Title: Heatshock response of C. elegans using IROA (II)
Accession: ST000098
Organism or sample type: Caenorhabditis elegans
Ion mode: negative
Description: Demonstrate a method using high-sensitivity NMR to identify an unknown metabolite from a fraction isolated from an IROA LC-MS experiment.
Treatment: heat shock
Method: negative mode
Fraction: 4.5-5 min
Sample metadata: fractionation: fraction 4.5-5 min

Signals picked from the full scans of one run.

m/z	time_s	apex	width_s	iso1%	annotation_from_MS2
131.070	267	8.9e5	8	-
328.124	267	8.8e5	5	-
338.153	267	8.8e5	5	-
222.139	267	6.8e5	5	-
285.194	267	6.8e5	5	-
342.086	269	8.1e6	5	-
343.091	269	7.9e6	5	36
353.124	269	6.7e6	5	21
352.120	269	5.9e6	5	-
147.065	269	3.1e6	5	-
351.117	269	2.7e6	5	-
134.047	269	1.8e6	5	-
153.022	269	1.6e6	6	-
139.064	269	1.5e6	5	-
332.058	269	1.3e6	5	-
350.113	269	1.2e6	5	-
333.062	269	1.1e6	5	-
126.905	269	1.1e6	7	-
201.076	269	7.7e5	9	10	C9H13O5-
349.110	269	6.9e5	5	-
291.144	271	8.4e6	5	-
303.184	271	5.9e6	5	-
302.181	271	5.2e6	5	-
292.147	271	5.2e6	5	-
304.187	271	4.4e6	5	-
301.177	271	3.7e6	5	-
300.174	271	2.1e6	5	-
157.050	271	8.9e5	7	-
149.024	271	7.7e5	5	-
145.050	272	9.9e6	5	-	C6H9O4-
181.991	272	6.9e6	3	-
411.126	272	6.4e6	3	-
412.130	272	6.0e6	3	43
425.173	272	4.4e6	3	-
424.169	272	3.1e6	3	-
426.177	272	2.4e6	3	-
219.087	272	2.2e6	5	9
423.166	272	1.6e6	3	-
263.113	272	7.7e5	5	-	C11H19O7-
341.063	273	3.2e7	5	-
352.100	273	2.8e7	5	2
351.097	273	2.7e7	5	-
342.067	273	1.8e7	5	28
350.093	273	1.4e7	5	-
349.090	273	8.2e6	5	-
348.087	273	3.7e6	5	-
129.055	273	3.1e6	6	-
347.083	273	2.4e6	5	-
346.080	273	1.3e6	3	-
409.050	273	1.0e6	5	-
419.084	273	8.7e5	5	-
143.035	274	6.6e7	3	6	C6H7O4-
99.046	274	5.8e6	3	-
144.066	274	1.8e6	5	-
149.083	274	1.4e6	5	-
227.103	274	1.3e6	5	-
720.129	274	1.2e6	3	-
145.070	274	1.0e6	5	-
150.086	274	7.8e5	5	-
217.107	275	3.9e6	7	9	C10H17O5-
781.205	275	3.8e6	7	-
782.208	275	3.5e6	7	45
780.201	275	3.1e6	7	-
779.198	275	2.1e6	7	-
778.195	275	1.5e6	7	-
459.089	275	1.3e6	8	-
777.191	275	9.2e5	6	-
457.082	275	8.5e5	7	-
222.139	275	7.6e5	6	-
161.081	277	4.4e6	6	7	C7H13O4-
446.046	277	2.0e6	8	-
458.086	277	1.5e6	7	-
447.049	277	1.5e6	8	31
307.048	277	1.4e6	5	-
378.059	278	1.4e8	6	-
390.099	278	9.4e7	7	-
379.062	278	9.4e7	6	36
391.102	278	8.7e7	7	2
389.095	278	5.4e7	7	-
388.092	278	3.1e7	7	-
387.089	278	1.4e7	7	-
91.004	278	9.1e6	9	-
770.168	278	8.8e6	7	54
769.165	278	7.5e6	7	-
386.085	278	6.4e6	7	-
758.128	278	5.1e6	7	67
384.079	278	4.8e6	6	-
768.161	278	4.3e6	7	-
385.082	278	4.0e6	7	-
757.124	278	3.8e6	7	-
383.075	278	2.8e6	7	-
231.087	278	2.7e6	5	12
767.158	278	2.3e6	7	-
78.958	278	2.1e6	7	-
78.957	278	1.4e6	6	-
766.155	278	1.2e6	7	-
174.088	278	7.2e5	6	-
352.035	278	7.0e5	3	31
203.082	279	2.2e7	4	-
214.119	279	1.7e7	4	-
204.085	279	1.2e7	4	-
213.115	279	1.1e7	4	-
297.065	279	1.0e7	3	-
308.102	279	7.0e6	3	16
307.099	279	6.2e6	3	-
154.044	279	4.7e6	4	-
498.135	279	4.7e6	3	-
497.131	279	4.3e6	3	-
212.112	279	3.7e6	4	-
205.089	279	3.5e6	4	-
149.027	279	3.3e6	4	-
306.095	279	2.9e6	3	-
499.138	279	2.5e6	3	33
517.198	279	2.2e6	3	-
418.208	279	2.2e6	4	-
516.195	279	1.8e6	3	-
271.069	279	1.6e6	6	-
153.041	279	1.6e6	4	-
191.092	279	1.4e6	4	-
282.106	279	1.4e6	6	-
305.092	279	1.3e6	3	-
518.202	279	1.3e6	3	-
211.109	279	1.1e6	4	-
515.192	279	1.1e6	3	-
150.031	279	9.6e5	3	-
206.092	279	9.3e5	4	-
272.072	279	9.2e5	6	-
281.103	279	8.9e5	6	-
117.056	280	2.2e7	3	5
298.069	280	7.2e6	4	34
171.012	280	4.7e6	4	-
244.138	280	2.0e6	4	-
235.108	280	2.0e6	4	-
219.087	280	2.0e6	4	-	C9H15O6-
236.111	280	1.4e6	4	-
243.135	280	1.1e6	4	-
238.118	280	9.0e5	4	-
201.076	280	7.4e5	19	-	C9H13O5-
247.148	280	7.2e5	4	-
237.115	280	7.0e5	4	-
259.129	281	1.3e6	3	-
143.071	281	1.2e6	6	-
265.149	281	7.6e5	3	26
260.132	281	7.4e5	3	-
187.070	281	7.1e5	3	-
190.080	282	3.0e7	4	-
175.061	282	1.8e7	4	8	C7H11O5-
189.077	282	1.7e7	4	-
181.050	282	1.6e7	4	-
182.053	282	7.7e6	4	22
131.071	282	6.0e6	3	8	C6H11O3-
247.118	282	4.0e6	4	-
188.074	282	3.9e6	3	-
258.067	282	2.2e6	4	-
489.180	282	2.2e6	4	-
248.121	282	2.1e6	4	-
159.066	282	1.8e6	7	7
257.151	282	1.2e6	4	-
257.064	282	1.1e6	4	-
258.155	282	7.9e5	4	-
256.148	282	7.2e5	4	-
160.072	282	7.1e5	4	-
492.190	282	6.9e5	3	-
151.052	283	8.4e5	3	-
293.113	283	7.6e5	3	-
175.097	284	3.9e6	8	-
456.215	284	1.2e6	4	-
144.045	284	8.6e5	5	-
471.265	284	8.4e5	4	-
472.269	284	7.1e5	4	-
470.262	284	6.9e5	4	-
153.055	286	8.9e6	5	8
455.212	286	1.3e6	4	-
187.061	287	2.7e6	5	-	C8H11O5-
158.082	287	2.6e6	5	-
165.105	287	2.6e6	5	-
163.099	287	1.5e6	5	-
237.043	287	1.4e6	5	-
164.102	287	1.3e6	5	-
334.069	287	1.2e6	9	-
159.085	287	1.0e6	5	-
160.088	287	8.1e5	4	-
335.072	287	7.5e5	9	29
136.040	288	4.7e6	10	-
143.063	288	3.5e6	15	-
161.045	288	2.9e6	6	-
298.092	288	2.3e6	6	-
137.043	288	1.7e6	10	18
299.095	288	1.6e6	6	30
113.024	288	1.5e6	6	-
142.060	288	1.5e6	15	-
167.065	288	1.5e6	6	-
310.132	288	1.2e6	6	-
311.136	288	1.1e6	6	-
166.062	288	1.0e6	6	-
178.050	288	9.3e5	6	-
162.049	288	8.4e5	6	19
119.035	288	7.6e5	6	-
309.129	288	7.5e5	6	-
118.041	288	7.1e5	5	-
